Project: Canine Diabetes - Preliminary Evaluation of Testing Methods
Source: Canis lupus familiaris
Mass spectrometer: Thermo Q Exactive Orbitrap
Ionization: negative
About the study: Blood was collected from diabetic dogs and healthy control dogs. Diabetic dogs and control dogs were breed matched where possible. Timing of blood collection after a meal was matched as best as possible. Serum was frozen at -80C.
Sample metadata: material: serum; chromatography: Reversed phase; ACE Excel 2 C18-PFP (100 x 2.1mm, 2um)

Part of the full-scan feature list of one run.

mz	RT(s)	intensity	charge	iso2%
171.027	139	1.6e6	1	-
147.030	139	1.4e6	1	-
229.069	139	1.4e6	1	-
215.017	139	9.2e5	1	4
151.026	147	3.5e6	1	1
189.040	148	5.3e6	1	1
220.939	149	2.7e6	-	-
233.012	152	1.9e6	1	1
89.024	177	7.8e5	-	-
167.035	181	7.5e5	1	-
161.045	184	1.1e6	1	2
115.040	186	7.4e5	-	-
180.066	202	2.8e6	1	1
116.983	202	6.8e6	1	1
89.991	207	1.4e6	-	-
187.978	243	1.7e6	-	-
117.056	243	8.8e5	-	-
188.986	244	2.6e7	1	5
300.963	244	8.0e5	-	-
306.925	267	1.0e6	1	-
134.047	339	7.8e5	1	-
312.095	339	4.4e6	1	2
302.066	339	1.3e6	1	32
356.084	339	6.4e5	1	1
117.056	357	1.5e7	1	1
335.061	365	1.5e6	1	-
135.031	366	8.2e5	1	-
379.051	366	6.7e5	1	-
267.073	366	3.5e7	1	1
357.069	366	5.9e6	1	2
535.154	366	3.6e6	1	7
303.050	366	2.3e6	1	30
313.079	366	9.9e5	1	1
557.136	366	6.7e5	1	7
282.084	374	5.6e6	1	1
372.079	374	1.4e6	1	3
328.090	374	1.3e6	1	2
100.004	374	1.7e6	-	-
72.992	374	8.2e5	-	-
164.072	374	6.2e6	1	1
232.059	375	1.1e6	-	-
220.939	375	1.9e6	1	-
156.975	375	7.9e5	-	-
218.997	376	8.1e6	1	4
85.004	379	1.6e6	-	-
300.083	381	5.9e6	1	2
290.055	381	9.0e5	1	33
254.078	381	7.0e5	1	1
210.077	383	7.1e5	1	-
207.077	389	1.1e6	1	1
218.103	397	1.6e6	1	1
203.002	399	9.1e5	1	4
88.004	403	8.9e5	-	-
144.067	405	1.1e6	1	-
205.072	406	8.9e5	1	2
218.997	409	2.0e6	1	4
131.071	412	7.4e5	1	-
129.056	412	2.5e7	1	1
261.134	412	8.4e6	1	2
175.061	412	3.5e6	1	1
238.969	412	2.3e6	1	8
197.043	413	1.1e6	1	2
380.156	413	1.0e6	1	3
233.012	413	1.3e6	1	4
335.044	421	9.4e5	1	4
145.051	422	2.2e6	1	1
208.061	425	8.0e5	1	-
335.044	425	9.3e5	1	3
158.082	426	5.8e6	1	1
83.025	428	1.2e6	-	-
217.017	435	2.3e6	1	4
190.054	436	1.5e6	1	4
134.865	438	1.0e6	-	-
132.868	438	9.6e5	-	-
259.130	440	1.3e6	1	-
172.991	444	1.8e7	1	4
175.061	445	2.5e6	1	-
238.018	445	1.5e6	1	4
160.842	445	8.8e5	-	-
162.839	445	7.7e5	1	33
129.056	446	4.8e7	1	1
261.134	446	5.9e6	1	2
197.043	446	2.1e6	1	-
131.071	446	1.6e6	1	-
181.050	448	8.8e6	1	1
249.038	448	6.5e5	1	2
222.077	454	1.1e6	1	-
174.956	455	3.8e6	1	-
129.056	456	3.8e6	1	-
227.104	456	2.7e6	1	1
188.093	456	8.3e5	1	-
170.082	456	8.0e5	1	-
156.067	456	6.9e5	1	-
246.992	456	1.3e6	1	4
206.101	457	7.5e6	1	1
410.191	457	1.8e6	1	6
274.089	457	7.1e5	1	-
432.173	457	6.7e5	1	7
203.083	457	7.3e7	1	1
407.172	457	8.7e6	1	4
230.103	457	2.1e6	1	2
239.059	457	9.0e5	1	33
271.070	457	7.1e6	1	1
429.154	457	3.5e6	1	4
249.088	457	1.4e6	1	-
491.125	457	8.1e5	1	7
261.041	458	7.0e5	1	-
216.981	458	3.1e6	1	5
333.040	458	7.9e5	1	-
312.072	458	1.6e6	1	3
238.018	459	1.1e6	1	4
172.040	461	9.2e5	1	-
190.051	461	6.7e5	1	-
188.035	461	1.9e7	1	1
144.045	461	1.8e6	-	-
256.023	461	1.0e6	1	-
160.842	461	6.6e5	-	-
138.056	463	6.5e5	1	-
172.098	464	1.1e6	1	-
212.002	466	7.0e5	1	5
131.071	468	2.2e6	1	1
212.072	468	8.4e5	1	-
167.038	469	5.2e6	1	4
203.002	469	2.5e6	1	5
159.066	471	8.5e5	1	-
158.082	472	1.1e6	1	-
206.046	475	6.5e5	1	-
222.026	478	9.9e5	1	9
131.071	479	1.2e7	1	1
199.059	479	7.9e5	1	-
226.087	482	1.1e6	1	1
172.098	483	1.1e7	1	1
240.085	483	6.9e5	1	-
165.019	483	1.1e6	1	-
192.963	486	1.1e6	1	8
158.082	486	4.0e6	1	1
218.101	486	8.7e5	1	-
215.082	486	7.5e6	1	1
283.070	486	1.0e6	1	2
215.002	490	8.2e5	1	5
186.113	493	1.3e6	1	-
172.098	494	6.0e7	1	1
240.085	494	3.0e6	1	1
130.087	494	1.7e6	1	-
345.203	494	8.9e5	1	3
230.056	494	7.1e5	1	31
302.056	494	7.1e5	1	1
208.074	494	6.4e5	1	29
273.007	495	6.5e5	1	5
212.002	495	7.3e6	1	4
192.067	496	1.7e6	1	1
190.051	507	7.4e5	1	-
204.070	507	6.4e6	1	4
165.056	509	2.4e6	1	1
268.065	509	7.9e5	1	4
232.082	510	5.1e7	1	2
158.009	510	7.6e6	1	1
300.070	510	2.3e6	1	2
160.842	511	2.3e6	1	89
164.836	511	6.6e5	-	-
121.030	513	1.0e6	1	-
151.040	513	1.0e6	1	-
173.082	513	4.9e6	1	1
249.088	515	2.3e6	1	1
212.979	515	9.7e5	1	-
168.989	515	9.2e5	1	-
209.045	518	8.8e5	1	1
192.066	520	9.7e5	1	1
187.007	520	1.2e7	1	4
165.056	524	3.5e6	1	1
171.066	525	1.0e6	1	1
201.023	526	3.8e6	1	5
164.927	526	6.7e5	-	-
206.082	526	4.8e6	1	1
230.997	529	1.6e6	1	4
231.077	532	1.0e6	1	1
236.093	534	6.8e5	1	2
176.072	543	2.3e7	1	1
244.059	543	2.0e6	1	2
231.077	549	6.3e5	1	1
164.035	550	8.8e5	1	-
245.093	551	4.4e6	1	1
350.151	552	1.3e6	1	3
187.097	553	8.7e6	1	1
209.079	553	8.1e5	1	1
240.033	553	6.4e5	1	5
204.066	554	8.6e6	1	1
272.054	554	7.7e5	1	2
206.952	560	1.0e6	1	36
218.085	561	1.2e6	1	4
229.017	564	3.1e6	-	-
199.007	564	3.8e7	1	4
389.091	564	1.1e6	1	5
266.994	564	8.3e5	1	5
119.050	564	8.7e5	1	1
514.284	565	2.2e6	1	8
174.956	567	5.1e6	-	-
182.988	568	7.5e5	1	-
411.239	570	1.0e6	1	4
201.023	573	1.2e6	1	4
199.097	574	1.1e6	1	1
194.046	578	7.1e5	1	1
144.045	583	9.3e5	1	-
201.113	591	1.4e6	1	1
407.207	593	2.5e6	1	4
397.178	593	8.6e5	1	32
229.062	594	7.4e5	1	-
183.066	594	1.6e6	1	6
213.023	596	2.0e6	1	4
141.050	598	5.6e6	1	-
178.051	598	8.6e5	1	-
171.103	599	1.5e6	1	-
137.024	599	1.1e6	1	-
160.842	600	1.4e6	1	95
514.284	600	1.4e7	1	8
348.106	600	4.2e6	1	-
223.007	600	3.7e6	1	4
410.077	600	7.9e5	1	-
206.046	600	1.0e8	1	1
280.119	600	9.1e7	1	2
561.245	600	1.3e7	1	7
583.227	600	5.5e6	1	6
163.040	600	2.6e6	1	-
119.050	600	2.1e6	1	-
316.096	600	1.6e6	1	30
213.023	608	8.0e5	1	4
106.041	614	7.0e5	1	-
196.025	617	2.5e6	1	1
369.228	620	1.1e7	1	3
437.215	620	8.7e5	1	4
205.062	629	1.4e6	1	1
242.176	633	2.8e6	1	1
168.030	633	6.8e5	1	-
225.149	637	8.5e5	1	-
498.289	640	7.0e5	1	7
335.125	640	9.1e5	1	3
293.139	642	9.8e5	1	-
369.228	645	2.7e6	1	4
498.289	649	1.6e6	1	8
265.017	651	6.4e6	1	4
156.067	652	4.9e7	1	1
230.140	652	2.9e7	1	1
298.127	652	3.4e6	1	2
483.268	652	9.2e5	1	6
267.124	656	1.8e6	1	2
329.233	657	5.1e6	1	3
556.325	657	1.2e6	1	6
329.233	664	5.1e6	1	3
169.087	672	1.4e6	1	1
213.015	675	7.0e5	1	2
106.041	678	2.2e6	1	1
83.025	678	1.0e6	-	-
190.051	685	9.4e7	1	1
264.124	685	6.4e7	1	2
529.255	685	5.0e6	1	6
332.111	685	4.3e6	1	3
147.045	685	2.2e6	1	-
551.237	685	2.0e6	1	7
322.083	685	7.7e5	1	36
300.100	685	6.6e5	1	40
590.248	686	7.6e5	1	6
568.266	686	2.5e6	1	8
229.062	687	2.8e7	1	1
303.135	687	3.8e7	1	2
607.277	687	3.7e6	1	9
371.122	687	3.0e6	1	3
629.259	687	1.2e6	1	9
329.233	699	3.7e6	1	3
218.962	702	9.7e5	1	64
190.928	710	8.1e5	-	-
112.986	725	7.0e6	-	-
293.176	727	4.9e6	1	2
309.171	730	8.4e5	1	2
83.025	732	1.0e6	-	-
420.250	752	4.4e6	1	4
410.221	752	8.2e5	1	32
374.244	752	7.4e5	1	4
91.003	752	1.1e7	-	-
239.129	756	8.8e5	1	2
311.186	760	8.0e5	1	2
293.176	766	8.0e6	1	2
315.254	766	8.5e5	1	3
279.196	769	4.8e6	1	2
538.315	771	1.1e6	1	6
500.278	774	9.5e5	1	5
315.254	777	4.3e6	1	3
564.330	778	4.3e6	1	6
588.330	779	4.6e6	1	7
476.278	782	4.0e6	1	4
500.278	782	2.8e6	1	6
612.330	786	7.6e5	1	9
588.330	787	1.2e7	1	7
129.936	787	7.9e5	-	-
173.926	787	1.2e6	-	-
564.331	787	1.8e7	1	6
554.302	787	6.7e5	1	-
632.318	788	7.6e5	1	7
293.176	788	7.2e5	1	3
279.196	789	6.5e5	1	1
194.082	798	1.8e6	1	1
614.346	800	8.7e5	1	8
540.330	802	5.5e6	1	5
452.278	806	2.3e6	1	4
590.346	808	1.7e6	1	7
277.144	812	1.1e6	1	3
530.302	813	9.9e5	1	-
540.330	813	3.1e7	1	6
612.261	813	1.4e6	1	-
608.318	813	1.2e6	1	7
566.346	815	1.2e6	1	8
478.294	818	1.2e6	1	-
566.346	825	1.0e7	1	6
638.277	825	7.0e5	1	-
311.169	826	7.0e5	-	-
319.228	835	3.0e6	1	3
221.154	838	8.3e5	1	-
554.346	845	1.1e6	1	7
233.155	852	7.7e5	1	2
239.067	859	8.1e5	1	-
134.895	860	2.7e6	-	-
136.891	860	8.3e5	-	-
299.259	867	7.9e5	1	3
568.362	867	4.5e6	1	7
480.309	869	2.7e6	1	5
216.853	872	8.0e5	-	-
636.349	878	8.3e5	-	-
641.294	878	7.8e5	-	-
569.365	878	8.3e6	-	-
568.362	879	2.6e7	-	-
570.368	879	1.7e6	1	-
558.333	879	8.0e5	1	35
640.292	879	1.9e6	-	-
83.025	899	1.7e6	1	-
250.145	914	1.2e6	1	1
106.041	945	9.3e6	-	-
131.036	945	1.1e6	1	7
145.052	945	9.5e5	-	-
130.041	945	7.6e5	-	-
122.036	945	6.3e5	1	-
116.025	949	7.7e5	-	-
109.041	950	9.9e5	-	-
120.057	950	6.6e5	-	-
303.233	958	4.1e6	1	2
854.592	967	2.5e6	1	-
107.036	972	1.0e6	1	-
117.929	973	5.0e6	-	-
279.233	973	1.1e6	1	2
106.041	989	1.1e7	1	-
145.052	989	9.9e5	1	-
131.036	989	9.6e5	-	-
130.041	989	7.9e5	1	-
120.057	989	6.8e5	1	-
118.927	1003	1.1e6	-	-
116.929	1008	4.3e7	-	-
114.934	1008	2.2e6	-	-
184.916	1009	7.2e5	-	-
216.853	1009	1.0e6	-	-
132.868	1010	1.4e6	-	-
100.933	1010	6.1e6	-	-
134.895	1010	3.3e6	-	-
136.891	1010	1.1e6	1	12
134.865	1011	1.5e6	-	-
192.929	1014	9.5e5	-	-
145.923	1014	7.9e5	-	-
144.923	1014	7.1e6	-	-
135.971	1014	8.2e5	-	-
101.934	1015	8.1e5	1	1
115.921	1016	1.2e6	-	-
146.923	1017	1.0e6	-	-
160.935	1017	1.1e6	-	-
830.592	1020	1.3e6	1	-
92.025	1021	1.1e7	1	-
110.036	1021	4.6e6	1	-
107.036	1021	3.5e6	1	14
99.020	1021	1.6e6	1	-
124.015	1021	1.1e6	1	-
123.031	1021	9.0e5	1	-
135.031	1021	8.9e5	1	-
174.042	1021	8.0e5	-	-
146.047	1021	7.9e5	1	-
124.052	1021	7.1e5	-	-
83.025	1021	2.5e7	1	-
106.041	1021	1.4e7	1	1
133.052	1021	4.2e6	1	-
147.031	1021	2.4e6	1	-
158.047	1021	2.2e6	-	-
172.063	1021	2.0e6	1	2
120.057	1021	1.6e6	1	-
149.047	1021	1.6e6	1	-
159.068	1021	9.4e5	1	4
82.017	1021	9.3e5	-	-
134.060	1021	8.1e5	1	-
147.068	1021	7.7e5	1	-
107.012	1021	7.7e5	-	-
131.036	1021	2.5e7	1	-
90.009	1021	9.2e6	1	-
117.021	1021	7.5e6	1	-
122.036	1021	6.2e6	1	-
120.020	1021	4.5e6	1	-
145.052	1021	4.3e6	1	1
